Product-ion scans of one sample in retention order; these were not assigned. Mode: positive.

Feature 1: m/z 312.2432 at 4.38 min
m/z rel_int
90.0286 0.22
91.0263 0.14
95.0603 0.14
107.0615 0.09
109.0772 0.10
121.0771 0.12
123.0938 0.09
130.9804 0.11
135.0949 0.13
148.9941 0.12
167.0413 0.31
168.0384 0.12
184.0564 0.20
185.0540 0.44
200.1479 0.10
209.0446 0.09
213.0493 0.10
266.1150 0.23
280.0247 0.20
295.0495 1.00
296.0526 0.15
298.0358 0.55

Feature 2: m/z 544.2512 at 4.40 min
m/z rel_int
70.0360 0.07
120.0581 0.08
129.0799 0.08
263.1270 0.12
466.2318 0.06
504.7281 0.05
513.2341 0.08
513.7267 0.09
522.2370 0.08
522.7382 0.05
526.2377 0.07
526.7443 0.10
527.2371 0.05
529.2440 0.08
529.7476 0.07
530.2531 0.12
530.7525 0.06
535.2473 0.31
535.7448 0.30
536.2442 0.13
541.3016 0.05
544.2488 1.00

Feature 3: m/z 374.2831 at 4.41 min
m/z rel_int
74.0323 0.18
81.0444 0.05
83.0573 0.05
84.0535 0.22
95.0591 0.11
97.0757 0.05
102.0298 0.46
103.0324 0.05
106.0246 0.24
109.0773 0.10
110.0457 0.08
119.0634 0.05
120.0423 1.00
121.0777 0.13
129.0798 0.13
130.9799 0.08
135.0959 0.09
148.9921 0.06
186.0971 0.07
292.2534 0.06
295.0522 0.05
338.2577 0.09

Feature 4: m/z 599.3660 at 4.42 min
m/z rel_int
84.0540 0.18
129.0799 0.13
135.0226 0.05
136.0908 0.07
145.0795 0.07
155.0641 0.06
157.0811 0.07
164.0871 0.05
171.0597 0.04
182.0998 0.34
186.0943 0.06
197.1150 0.07
215.1274 0.05
221.1189 0.06
239.1285 0.07
267.1245 0.05
283.0934 0.06
299.2474 1.00
300.2520 0.21
407.2118 0.15
581.3527 0.05
599.3666 0.29

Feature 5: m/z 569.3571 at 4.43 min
m/z rel_int
84.0540 0.15
129.0798 0.24
136.0905 0.23
143.0629 0.20
145.0806 0.21
155.0647 0.23
157.0804 0.15
168.0829 0.22
169.0839 0.21
171.0982 0.13
172.1249 0.18
182.0995 1.00
183.1010 0.22
195.0995 0.16
197.1151 0.25
211.1326 0.26
234.0975 0.41
239.1288 0.37
246.0983 0.13
253.1469 0.19
299.2480 0.20
437.2733 0.13

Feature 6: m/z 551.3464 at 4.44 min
m/z rel_int
70.0365 0.76
120.0598 0.33
127.0629 0.45
129.0798 0.59
136.0551 0.36
155.0621 0.48
168.0834 0.34
169.0806 0.35
171.0973 0.30
182.0996 0.99
183.1316 0.35
195.0984 0.37
211.1293 0.69
221.1151 0.30
229.1402 1.00
234.0981 0.70
239.1304 0.45
246.0999 0.30
542.2535 0.41
542.7535 0.44
548.3597 0.30
549.3729 0.93

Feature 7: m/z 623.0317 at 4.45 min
m/z rel_int
125.9689 0.04
269.9250 0.05
287.9362 0.04
289.9325 0.06
290.9160 0.04
329.9486 0.05
331.9449 0.12
351.9510 0.09
353.9474 0.05
373.9574 0.05
393.9642 0.22
395.9603 0.04
413.9712 0.14
415.9674 0.12
455.9836 0.19
457.9795 0.06
475.9902 0.21
477.9857 0.39
540.0042 1.00
541.0068 0.10
558.0151 0.32
623.0319 0.97

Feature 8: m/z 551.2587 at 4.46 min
m/z rel_int
211.1303 0.04
229.1415 0.06
472.7349 0.03
520.2403 0.08
520.7390 0.05
521.2379 0.03
527.2473 0.04
527.7502 0.04
529.2450 0.12
529.7447 0.07
530.2464 0.03
533.2465 0.07
533.7451 0.08
534.2486 0.05
536.2519 0.07
536.7529 0.04
537.2584 0.07
542.2537 0.24
542.7526 0.22
543.2518 0.11
549.3724 0.03
551.2587 1.00

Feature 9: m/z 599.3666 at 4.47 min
m/z rel_int
182.0994 0.25
204.0832 0.10
223.1320 0.08
251.1310 0.13
280.0735 0.07
288.1460 0.29
299.2477 0.21
310.1016 0.06
328.1137 0.10
330.1582 0.23
346.1231 0.10
378.2343 0.10
380.2120 1.00
381.2153 0.12
396.1777 0.12
414.1891 0.18
422.2249 0.17
432.2007 0.06
511.2750 0.46
512.2802 0.08
585.3290 0.11
599.3626 0.06

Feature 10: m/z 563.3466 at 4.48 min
m/z rel_int
131.0633 0.14
136.0907 0.22
143.0644 0.24
145.0801 0.23
157.0812 0.18
164.0876 0.13
169.0826 0.12
171.0984 0.12
174.0731 0.13
181.0836 0.17
182.0995 1.00
183.1009 0.23
195.0996 0.13
209.1166 0.35
223.1328 0.44
224.1366 0.13
234.0986 0.19
251.1296 0.57
252.1319 0.14
432.2478 0.32
433.2513 0.12
449.2752 0.12

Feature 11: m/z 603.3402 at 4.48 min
m/z rel_int
182.0996 0.11
204.0835 0.08
223.1329 0.03
251.1298 0.06
280.0742 0.03
288.1461 0.20
289.1493 0.03
310.1012 0.04
328.1125 0.06
330.1589 0.15
346.1238 0.06
378.2340 0.05
380.2125 0.69
381.2154 0.18
396.1772 0.06
414.1895 0.09
422.2258 0.09
511.2751 0.33
512.2776 0.11
585.3284 0.08
586.3324 0.04
603.3402 1.00

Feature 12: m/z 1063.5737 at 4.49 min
m/z rel_int
136.0532 0.08
226.2388 0.18
278.1021 0.11
369.3076 0.08
382.3013 0.10
483.3523 0.11
545.3679 0.07
570.3857 0.09
603.3439 0.11
786.4689 0.07
1010.5225 0.13
1011.5215 0.16
1012.5172 0.08
1027.5492 0.20
1028.5387 0.30
1029.5295 0.30
1030.5343 0.13
1045.5640 0.44
1046.5516 0.72
1047.5518 0.30
1048.5536 0.13
1063.5723 1.00

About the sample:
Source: Bacillus sp.
Acquired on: impact HD
Study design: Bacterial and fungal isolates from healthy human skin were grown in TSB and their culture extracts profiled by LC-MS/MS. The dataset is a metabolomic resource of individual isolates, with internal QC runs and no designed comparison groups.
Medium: TSB
Material: culture extract of skin isolate
Extract: SPE HLB, 100% MeOH elution
Setting: human skin isolate
Project: Human Skin Microbiome Isolates
Tags: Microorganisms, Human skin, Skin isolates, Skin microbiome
